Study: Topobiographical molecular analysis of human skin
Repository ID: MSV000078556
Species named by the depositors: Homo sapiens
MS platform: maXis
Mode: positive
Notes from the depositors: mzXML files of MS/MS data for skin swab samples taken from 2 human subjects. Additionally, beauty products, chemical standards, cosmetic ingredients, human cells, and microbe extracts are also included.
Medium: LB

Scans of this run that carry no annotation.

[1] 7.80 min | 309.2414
peak 99.0403 338;
peak 112.0479 854;
peak 123.0775 623;
peak 149.0525 659;
peak 180.9714 854;
peak 195.1212 729;
peak 247.1121 427;
peak 267.1072 676;
peak 282.2488 659;
peak 284.1600 729;
peak 307.2167 480;
peak 309.2437 10000

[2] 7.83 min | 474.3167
peak 215.9145 1066;
peak 352.2068 1168;
peak 369.2724 1066;
peak 390.1914 942;
peak 419.2350 2090;
peak 427.3533 1004;
peak 433.2820 1066;
peak 467.3441 1004;
peak 470.3888 922;
peak 471.3368 1045;
peak 471.3571 1558;
peak 472.3211 1332;
peak 472.3601 1066;
peak 474.3189 10000

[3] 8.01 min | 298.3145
peak 152.0394 793;
peak 189.1610 712;
peak 228.2311 696;
peak 251.2405 502;
peak 252.2282 874;
peak 267.1072 453;
peak 282.2856 550;
peak 296.1421 647;
peak 298.3106 10000

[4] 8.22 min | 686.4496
peak 210.1149 2042;
peak 212.0103 1338;
peak 222.0864 2289;
peak 353.2863 1478;
peak 458.1754 1584;
peak 506.7341 1409;
peak 530.3833 1444;
peak 560.1595 1267;
peak 591.6145 1549;
peak 668.4382 1232;
peak 684.1966 1549;
peak 684.3020 1267;
peak 684.5035 1373;
peak 686.4453 10000

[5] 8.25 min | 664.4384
peak 155.1774 1731;
peak 188.0220 1410;
peak 279.0934 1410;
peak 305.1565 1506;
peak 359.2289 1410;
peak 360.3342 2019;
peak 375.7328 1956;
peak 490.9164 1794;
peak 653.5432 1410;
peak 653.8330 1538;
peak 661.5330 1475;
peak 661.9768 2595;
peak 662.4595 2051;
peak 664.4390 10000

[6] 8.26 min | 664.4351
peak 258.1951 686;
peak 326.3800 656;
peak 329.2394 656;
peak 360.3228 656;
peak 381.2904 1021;
peak 382.2686 975;
peak 384.1880 747;
peak 408.3079 625;
peak 629.4832 854;
peak 645.0797 656;
peak 660.5223 640;
peak 661.9719 701;
peak 662.4457 2119;
peak 664.4355 10000

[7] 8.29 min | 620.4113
peak 247.1621 578;
peak 280.8305 589;
peak 335.1442 696;
peak 406.6578 632;
peak 510.4614 567;
peak 591.3552 578;
peak 593.1006 493;
peak 611.1674 482;
peak 616.4644 632;
peak 617.4634 589;
peak 617.9293 535;
peak 617.9633 664;
peak 618.5056 546;
peak 620.4125 10000

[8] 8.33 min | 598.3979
peak 89.0583 615;
peak 201.1119 690;
peak 245.1463 735;
peak 275.8632 600;
peak 341.3369 720;
peak 342.8782 630;
peak 366.9371 704;
peak 374.3077 765;
peak 430.2982 600;
peak 453.1742 854;
peak 565.4015 600;
peak 587.4098 1274;
peak 587.9030 1035;
peak 598.3993 10000

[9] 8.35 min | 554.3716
peak 177.1153 1538;
peak 254.1397 1687;
peak 264.8432 1420;
peak 337.7782 1538;
peak 359.2175 1509;
peak 384.7847 1420;
peak 415.4928 1598;
peak 543.0543 1420;
peak 550.6237 5206;
peak 551.2842 1420;
peak 551.4909 1479;
peak 551.5248 1894;
peak 552.5112 1923;
peak 554.3726 10000

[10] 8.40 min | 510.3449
peak 166.0932 696;
peak 185.8873 683;
peak 196.9145 683;
peak 269.2418 656;
peak 280.8439 643;
peak 351.3078 750;
peak 367.1962 562;
peak 372.1790 589;
peak 373.2042 589;
peak 391.1781 897;
peak 505.8256 576;
peak 507.8988 629;
peak 508.3157 589;
peak 510.3467 10000

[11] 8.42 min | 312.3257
peak 132.0754 771;
peak 181.1508 751;
peak 186.1830 1002;
peak 187.8203 906;
peak 226.1387 655;
peak 242.2433 1002;
peak 295.0923 674;
peak 298.1718 1252;
peak 309.3679 559;
peak 310.1590 655;
peak 310.8109 559;
peak 312.3258 10000

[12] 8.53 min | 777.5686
peak 300.9739 614;
peak 360.3304 601;
peak 383.1207 694;
peak 393.3018 534;
peak 441.2964 1014;
peak 604.5574 681;
peak 636.0542 654;
peak 676.6081 467;
peak 738.8044 561;
peak 750.7237 561;
peak 752.4739 574;
peak 774.4331 547;
peak 774.5604 507;
peak 777.5720 10000

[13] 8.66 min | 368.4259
peak 96.9240 920;
peak 209.1991 1298;
peak 324.3746 896;
peak 339.7697 1155;
peak 349.3311 707;
peak 350.3169 849;
peak 351.2668 991;
peak 355.0699 802;
peak 366.1413 991;
peak 366.6705 778;
peak 368.4236 10000

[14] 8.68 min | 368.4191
peak 145.0275 2467;
peak 219.0058 6365;
peak 226.2195 4677;
peak 227.0219 5454;
peak 242.9125 5196;
peak 268.2787 6365;
peak 298.1615 6365;
peak 355.0812 7792;
peak 358.9537 7015;
peak 359.0215 2598;
peak 365.1259 4285;
peak 366.3088 4935;
peak 366.4078 10000

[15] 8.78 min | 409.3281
peak 98.9829 499;
peak 193.1371 446;
peak 250.1793 403;
peak 266.7888 526;
peak 301.1154 648;
peak 313.2772 420;
peak 336.3250 368;
peak 338.3399 613;
peak 345.1617 473;
peak 348.3319 368;
peak 376.3239 368;
peak 382.7159 368;
peak 393.3486 403;
peak 409.3282 10000

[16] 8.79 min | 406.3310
peak 217.0792 2595;
peak 266.1784 2659;
peak 270.2565 3228;
peak 284.0863 2216;
peak 347.2896 2532;
peak 348.3394 2722;
peak 349.3237 2279;
peak 359.1610 2974;
peak 360.3288 3987;
peak 387.2466 3037;
peak 391.3237 2341;
peak 393.2184 2089;
peak 404.3549 2341;
peak 406.3336 10000

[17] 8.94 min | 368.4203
peak 155.9861 685;
peak 285.1096 851;
peak 285.8725 591;
peak 291.2069 685;
peak 324.8046 875;
peak 350.2723 922;
peak 355.0699 1348;
peak 365.1943 1512;
peak 366.1375 875;
peak 366.4230 1040;
peak 368.4238 10000

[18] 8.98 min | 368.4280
peak 142.9393 811;
peak 164.9185 1228;
peak 224.8753 899;
peak 240.2724 746;
peak 244.8444 987;
peak 284.9015 811;
peak 299.1514 833;
peak 309.9349 811;
peak 325.2385 1206;
peak 327.1494 943;
peak 352.2852 877;
peak 352.3263 1184;
peak 355.0568 877;
peak 368.4264 10000

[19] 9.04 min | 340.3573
peak 100.0703 1525;
peak 107.0830 1230;
peak 111.1151 1979;
peak 116.0730 1283;
peak 136.1219 1844;
peak 151.1408 1364;
peak 255.2507 1417;
peak 283.2823 1256;
peak 295.1265 1230;
peak 303.3050 2219;
peak 304.3085 1256;
peak 321.3145 2166;
peak 338.3450 1390;
peak 340.3573 10000

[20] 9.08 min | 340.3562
peak 94.0689 1292;
peak 97.1022 1244;
peak 109.0991 1244;
peak 123.1140 1196;
peak 125.1003 1244;
peak 141.1331 1196;
peak 149.1327 1292;
peak 156.1352 1196;
peak 163.1459 1244;
peak 198.1893 1268;
peak 215.1845 1603;
peak 225.1498 1292;
peak 226.2202 1316;
peak 340.3568 10000

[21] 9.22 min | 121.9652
peak 91.0419 1569;
peak 103.0507 1000;
peak 103.9541 10000;
peak 105.9527 3999;
peak 107.0686 2615;
peak 121.9647 8296

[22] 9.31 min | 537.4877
peak 125.1336 1425;
peak 221.2307 1173;
peak 244.2410 1089;
peak 256.9981 1145;
peak 272.2776 1229;
peak 283.1886 1173;
peak 285.2473 1061;
peak 335.8583 1033;
peak 472.2672 1312;
peak 523.4668 978;
peak 534.3253 1033;
peak 534.3770 922;
peak 535.4661 1425;
peak 537.4892 10000

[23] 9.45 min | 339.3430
peak 149.1303 2025;
peak 163.1415 2067;
peak 177.1656 1898;
peak 212.2008 4008;
peak 225.2334 2025;
peak 254.2375 1941;
peak 255.9279 2278;
peak 268.2650 2278;
peak 282.2801 2405;
peak 303.3046 3460;
peak 321.3136 5358;
peak 322.3178 5990;
peak 327.2898 1941;
peak 339.3462 10000

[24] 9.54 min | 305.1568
peak 167.0045 685;
peak 189.9935 1064;
peak 206.0896 615;
peak 240.1060 1040;
peak 245.1121 1135;
peak 275.1634 544;
peak 276.1673 780;
peak 287.1282 1088;
peak 303.1373 993;
peak 305.1556 10000

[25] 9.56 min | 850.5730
peak 254.9552 1598;
peak 461.1903 1352;
peak 479.9485 1557;
peak 502.2045 1352;
peak 557.4187 1557;
peak 575.5005 1352;
peak 625.7036 1394;
peak 655.3648 1394;
peak 679.3840 1352;
peak 721.6334 1434;
peak 787.5728 1557;
peak 824.6191 1517;
peak 847.4431 1394;
peak 850.5764 10000

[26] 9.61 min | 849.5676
peak 195.0046 1072;
peak 255.1585 1022;
peak 269.0775 1272;
peak 299.0586 1222;
peak 341.2671 972;
peak 343.2835 948;
peak 350.2016 1197;
peak 473.2575 997;
peak 507.4552 923;
peak 577.3724 972;
peak 577.5158 1272;
peak 845.6608 1172;
peak 847.6168 1047;
peak 849.5685 10000

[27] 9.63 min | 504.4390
peak 214.1530 909;
peak 255.0569 665;
peak 283.0882 687;
peak 363.2017 665;
peak 417.2420 687;
peak 437.2323 865;
peak 470.9844 732;
peak 500.3832 798;
peak 501.2779 1198;
peak 501.3343 687;
peak 501.3672 887;
peak 502.2937 798;
peak 502.4088 1086;
peak 504.4392 10000

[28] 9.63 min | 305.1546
peak 91.0552 1104;
peak 147.0850 775;
peak 274.1680 469;
peak 290.1727 1104;
peak 303.2036 1057;
peak 305.1538 10000

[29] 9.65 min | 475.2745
peak 138.9044 8068;
peak 140.0647 8776;
peak 160.9710 8426;
peak 282.1420 10000;
peak 327.2790 7019;
peak 383.0312 7894;
peak 405.2513 7194;
peak 434.2597 6669;
peak 457.3203 7369;
peak 459.2916 6844;
peak 461.2986 7194;
peak 472.3105 6844;
peak 473.1095 7722;
peak 473.2975 7722

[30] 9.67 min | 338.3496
peak 100.0723 2969;
peak 123.1238 3091;
peak 149.1303 2908;
peak 150.1375 3091;
peak 199.1873 3454;
peak 210.1726 2789;
peak 212.2016 2908;
peak 221.2313 2969;
peak 240.2422 3272;
peak 269.2733 2728;
peak 296.3339 3213;
peak 303.2959 4120;
peak 321.3119 10000;
peak 322.3182 2908

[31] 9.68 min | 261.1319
peak 184.1073 1047;
peak 203.1535 1130;
peak 204.0787 744;
peak 214.0627 799;
peak 228.0690 1295;
peak 232.0934 992;
peak 245.1183 1047;
peak 247.1245 1185;
peak 248.1230 881;
peak 261.1310 10000

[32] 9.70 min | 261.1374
peak 135.0012 4911;
peak 192.0690 7364;
peak 205.0943 6488;
peak 218.0943 6137;
peak 219.0058 5787;
peak 232.0994 9121;
peak 233.1004 5787;
peak 233.2006 7190;
peak 244.1136 6488;
peak 245.1215 6137;
peak 247.1215 5085;
peak 248.1324 10000;
peak 258.1313 6137

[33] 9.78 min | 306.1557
peak 195.0574 10000;
peak 212.2305 8626;
peak 230.0768 8819;
peak 259.1293 9799;
peak 261.1469 8036;
peak 270.2369 5490;
peak 290.1659 7056;
peak 303.1517 5879;
peak 306.1571 9606

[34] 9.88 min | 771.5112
peak 195.0041 4651;
peak 197.0095 1422;
peak 226.9454 1151;
peak 311.0213 1580;
peak 577.5119 1715;
peak 578.5059 1219;
peak 603.5317 1265;
peak 609.4085 1129;
peak 620.5601 1332;
peak 669.7914 1196;
peak 744.0306 1151;
peak 769.3000 1467;
peak 769.5406 1310;
peak 771.5157 10000

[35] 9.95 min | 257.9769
peak 112.9219 1263;
peak 124.9957 1353;
peak 158.9301 2062;
peak 170.9315 2173;
peak 174.9226 1263;
peak 198.9444 1619;
peak 200.9379 1597;
peak 204.9361 2815;
peak 214.9174 10000;
peak 216.9496 1287;
peak 218.9103 1241;
peak 218.9474 1796;
peak 232.9280 2749;
peak 250.9373 2328

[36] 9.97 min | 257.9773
peak 112.9209 1483;
peak 142.9559 1282;
peak 158.9274 2966;
peak 170.9247 1520;
peak 186.9199 2490;
peak 190.9240 1190;
peak 198.9364 3096;
peak 204.9339 1556;
peak 214.9171 10000;
peak 215.9200 1721;
peak 216.9484 2032;
peak 232.9287 2563;
peak 233.9395 1611;
peak 250.9386 1685
